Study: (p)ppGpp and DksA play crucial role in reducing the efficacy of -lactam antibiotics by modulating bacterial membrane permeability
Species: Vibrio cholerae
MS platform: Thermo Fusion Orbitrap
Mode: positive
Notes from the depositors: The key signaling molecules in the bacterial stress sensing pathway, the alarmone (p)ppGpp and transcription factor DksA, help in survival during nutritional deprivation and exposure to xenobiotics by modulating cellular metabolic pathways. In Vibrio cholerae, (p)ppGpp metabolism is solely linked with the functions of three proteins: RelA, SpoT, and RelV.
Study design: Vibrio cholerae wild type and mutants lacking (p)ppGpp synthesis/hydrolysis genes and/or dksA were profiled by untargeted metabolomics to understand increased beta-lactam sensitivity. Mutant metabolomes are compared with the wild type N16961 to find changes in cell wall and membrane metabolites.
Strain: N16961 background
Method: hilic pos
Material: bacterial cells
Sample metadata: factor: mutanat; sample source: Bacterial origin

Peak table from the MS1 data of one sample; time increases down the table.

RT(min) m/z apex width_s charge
19.71 203.086 8.0e3 69 -
19.71 311.164 7.3e3 7 -
19.71 641.445 6.3e3 16 -
19.71 122.097 6.2e3 21 -
19.74 150.113 2.3e4 83 -
19.74 269.100 1.1e4 18 -
19.74 170.154 9.1e3 21 -
19.74 235.123 8.8e3 7 -
19.74 416.374 7.8e3 18 -
19.74 243.183 6.7e3 11 -
19.74 352.762 6.4e3 46 -
19.77 569.364 1.5e4 16 1
19.77 444.405 1.4e4 21 -
19.77 447.347 1.4e4 16 -
19.77 276.832 6.3e3 44 -
19.77 443.404 5.3e3 20 -
19.77 270.829 5.0e3 53 -
19.80 353.222 4.6e4 16 1
19.80 531.408 4.0e4 14 1
19.80 334.790 7.0e3 51 -
19.83 289.237 6.3e3 131 -
19.83 465.334 6.2e3 12 -
19.86 181.170 6.3e4 18 1
19.86 462.361 1.6e4 23 -
19.86 427.378 1.6e4 23 1
19.86 483.291 9.3e3 25 -
19.86 368.722 6.8e3 83 -
19.86 292.793 5.3e3 69 -
19.86 388.720 5.3e3 51 -
19.89 114.066 5.8e3 18 -
19.92 237.233 2.0e4 12 -
19.92 223.217 1.6e4 11 -
19.92 169.076 6.9e3 25 -
19.92 104.079 5.2e3 16 -
19.95 515.413 5.0e4 18 -
19.95 701.410 3.1e4 20 1
19.95 209.201 1.5e4 16 -
19.95 111.092 1.1e4 59 -
19.95 364.733 7.2e3 73 -
19.95 472.606 5.0e3 14 -
19.98 174.160 3.7e4 144 -
19.98 288.290 2.8e4 23 1
19.98 573.466 2.2e4 20 1
19.98 167.154 1.9e4 21 -
19.98 153.139 1.7e4 27 -
19.98 537.395 1.1e4 23 -
20.01 139.123 3.0e4 27 -
20.01 274.274 2.3e4 14 -
20.01 560.471 9.6e3 21 -
20.01 562.627 6.2e3 78 -
20.01 328.736 5.6e3 62 -
20.04 178.873 3.7e4 145 -
20.04 202.180 2.9e4 48 -
20.04 516.416 1.5e4 21 -
20.04 300.753 1.5e4 98 -
20.04 600.520 1.1e4 25 -
20.04 127.123 8.9e3 133 -
20.04 484.653 7.2e3 73 -
20.04 306.243 7.2e3 121 -
20.04 612.182 7.1e3 28 -
20.04 708.512 7.0e3 25 -
20.04 286.776 5.2e3 32 -
20.10 684.203 2.7e4 28 1
20.10 366.725 6.8e3 57 -
20.10 292.798 6.4e3 53 -
20.10 72.081 5.7e3 23 -
20.13 302.751 1.7e4 105 -
20.13 392.658 1.0e4 94 -
20.13 97.076 6.7e3 41 -
20.13 195.123 6.2e3 9 -
20.13 538.163 5.6e3 74 -
20.16 244.792 2.2e4 96 -
20.16 424.697 9.0e3 75 -
20.16 344.266 6.8e3 11 -
20.16 366.731 6.4e3 82 -
20.16 408.369 5.2e3 18 -
20.16 113.071 5.1e3 12 -
20.19 382.699 1.3e4 94 -
20.19 163.123 1.3e4 21 -
20.19 628.551 1.1e4 28 -
20.19 320.722 1.1e4 99 -
20.19 374.686 1.0e4 85 -
20.19 386.694 8.5e3 98 -
20.19 546.653 7.7e3 75 -
20.19 487.219 7.2e3 64 -
20.19 560.630 6.3e3 51 -
20.22 94.930 6.4e4 156 -
20.22 242.795 2.8e4 176 -
20.22 221.111 2.7e4 12 -
20.22 649.481 5.9e3 14 -
20.25 758.222 2.4e4 37 1
20.25 168.862 1.3e4 177 -
20.25 458.629 9.3e3 101 -
20.25 450.616 6.3e3 85 -
20.25 436.647 5.4e3 51 -
20.25 442.655 5.1e3 18 -
20.25 343.746 5.0e3 28 -
20.28 410.720 6.4e3 66 -
20.31 316.727 2.0e4 110 -
20.31 390.660 9.2e3 121 -
20.31 374.744 5.8e3 46 -
20.31 677.512 5.6e3 35 -
20.31 380.707 5.5e3 46 -
20.31 476.600 5.1e3 53 -
20.34 318.725 2.0e4 121 -
20.34 832.241 1.0e4 41 -
20.34 656.583 9.9e3 34 -
20.34 833.241 9.4e3 43 1
20.34 244.264 9.1e3 12 -
20.34 761.220 8.0e3 37 -
20.34 152.888 6.6e3 55 -
20.34 190.823 6.3e3 16 -
20.34 500.627 5.5e3 67 -
20.37 304.300 1.1e4 30 -
20.37 269.814 8.5e3 103 -
20.37 219.174 8.2e3 21 -
20.37 558.585 6.0e3 73 -
20.37 548.536 5.1e3 37 -
20.37 906.260 5.1e3 14 -
20.40 258.279 2.5e4 14 -
20.40 398.673 1.2e4 80 -
20.40 426.694 7.5e3 66 -
20.40 372.746 6.2e3 57 -
20.40 358.712 5.4e3 25 -
20.42 144.138 1.4e4 50 -
20.42 402.668 8.8e3 94 -
20.42 203.081 7.9e3 67 -
20.42 230.248 5.6e3 21 -
20.45 376.684 1.2e4 101 -
20.45 408.723 6.7e3 59 -
20.45 684.614 6.1e3 44 -
20.45 382.705 5.3e3 18 -
20.45 99.117 5.1e3 32 -
20.45 481.625 5.0e3 9 -
20.48 360.709 7.2e3 98 -
20.48 510.580 5.7e3 90 -
20.48 118.094 5.2e3 59 -
20.48 137.046 5.1e3 67 -
20.51 474.268 8.8e3 14 3
20.51 378.681 8.2e3 101 -
20.51 249.196 6.9e3 20 -
20.51 536.604 6.4e3 66 -
20.51 534.559 6.0e3 103 -
20.54 268.238 1.8e4 12 -
20.54 326.738 1.6e4 83 -
20.54 400.670 1.5e4 99 -
20.54 434.642 5.7e3 32 -
20.54 318.191 5.0e3 9 -
20.57 334.112 2.1e4 11 -
20.60 254.223 2.8e4 14 -
20.60 304.748 7.7e3 80 -
20.60 448.619 5.0e3 57 -
20.63 247.181 1.4e4 21 -
20.63 227.212 7.1e3 12 -
20.63 429.240 5.5e3 21 -
20.63 325.191 5.3e3 9 -
20.63 286.238 5.2e3 30 -
20.66 269.099 6.0e3 11 -
20.66 512.416 5.6e3 48 -
20.66 314.799 5.3e3 20 -
20.69 351.759 5.3e3 30 -
20.69 343.746 5.1e3 30 -
20.72 240.207 2.3e4 21 -
20.72 213.196 1.5e4 18 -
20.72 246.790 6.0e3 94 -
20.72 146.081 5.3e3 12 -
20.75 532.562 8.2e3 83 -
20.75 209.201 6.6e3 16 -
20.75 456.632 6.4e3 67 -
20.75 221.138 6.4e3 41 -
20.75 627.493 6.3e3 89 -
20.75 115.050 5.9e3 131 -
20.75 390.729 5.4e3 12 -
20.75 237.196 5.2e3 11 -
20.78 157.170 6.0e3 18 -
20.81 200.184 7.2e3 64 -
20.84 226.191 4.5e4 28 1
20.84 89.060 6.0e3 59 -
20.87 235.190 6.2e3 108 -
20.87 407.692 5.3e3 27 -
20.93 185.165 2.1e4 35 -
20.93 215.223 1.2e4 99 -
20.93 351.330 5.1e3 62 -
20.96 182.190 1.3e4 18 -
20.96 212.118 9.5e3 16 -
20.96 426.695 5.1e3 12 -
20.99 192.175 6.6e3 55 -
21.02 512.577 5.3e3 59 -
21.05 212.176 2.1e4 48 -
21.05 206.154 1.0e4 27 -
21.05 203.086 7.5e3 16 -
21.05 403.111 6.1e3 55 -
21.05 752.333 5.2e3 21 -
21.07 586.497 5.0e3 37 -
21.10 712.346 7.3e3 30 -
21.10 157.134 6.0e3 37 -
21.10 367.705 5.1e3 46 -
21.13 155.154 8.3e3 32 -
21.13 263.249 6.1e3 25 -
21.13 131.118 5.3e3 50 -
